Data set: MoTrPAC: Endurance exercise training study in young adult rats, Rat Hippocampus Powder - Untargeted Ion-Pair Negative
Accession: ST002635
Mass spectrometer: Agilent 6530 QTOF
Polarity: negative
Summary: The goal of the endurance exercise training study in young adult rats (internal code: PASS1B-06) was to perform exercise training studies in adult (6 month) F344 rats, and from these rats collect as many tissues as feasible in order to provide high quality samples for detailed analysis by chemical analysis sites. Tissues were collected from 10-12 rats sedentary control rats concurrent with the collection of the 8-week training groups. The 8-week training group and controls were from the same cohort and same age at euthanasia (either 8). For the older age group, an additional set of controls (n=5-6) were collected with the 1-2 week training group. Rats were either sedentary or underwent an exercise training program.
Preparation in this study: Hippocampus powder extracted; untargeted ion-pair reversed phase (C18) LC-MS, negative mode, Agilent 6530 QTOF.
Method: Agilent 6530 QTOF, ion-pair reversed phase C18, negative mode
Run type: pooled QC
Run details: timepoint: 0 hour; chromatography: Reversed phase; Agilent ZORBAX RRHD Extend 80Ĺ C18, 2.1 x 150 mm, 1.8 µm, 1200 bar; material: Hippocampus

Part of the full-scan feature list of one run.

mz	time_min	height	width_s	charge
475.203	15.92	2.0e3	7	-
904.555	15.92	1.5e3	14	-
557.206	15.92	1.5e3	6	-
718.448	15.92	1.3e3	8	-
554.299	15.92	1.2e3	32	-
568.316	15.92	1.1e3	26	-
566.101	15.92	9.9e2	15	-
931.523	15.92	9.8e2	8	1
872.497	15.92	9.5e2	17	-
750.069	15.92	9.5e2	5	-
595.477	15.92	9.0e2	4	-
474.979	15.94	2.6e3	14	-
554.008	15.94	1.8e3	19	-
595.995	15.94	1.6e3	15	-
728.595	15.94	1.5e3	5	-
680.971	15.94	1.5e3	13	-
574.334	15.94	1.4e3	5	-
715.486	15.94	1.2e3	6	-
947.517	15.94	1.1e3	36	-
732.621	15.94	9.3e2	39	-
874.510	15.94	9.0e2	23	-
472.003	15.95	3.5e3	16	-
820.220	15.95	3.2e3	6	1
990.176	15.95	3.0e3	4	-
562.355	15.95	3.0e3	9	1
283.265	15.95	2.6e3	8	-
1075.153	15.95	2.3e3	5	-
905.198	15.95	2.3e3	6	1
552.355	15.95	1.8e3	7	-
551.032	15.95	1.6e3	19	-
511.017	15.95	1.5e3	16	-
477.951	15.95	1.3e3	14	-
732.267	15.95	1.2e3	4	-
1051.518	15.95	1.2e3	4	-
639.207	15.95	1.2e3	5	-
826.485	15.95	9.7e2	36	-
626.386	15.95	8.8e2	12	-
644.317	15.97	2.8e3	6	1
1173.630	15.97	2.3e3	5	-
647.291	15.97	2.3e3	5	-
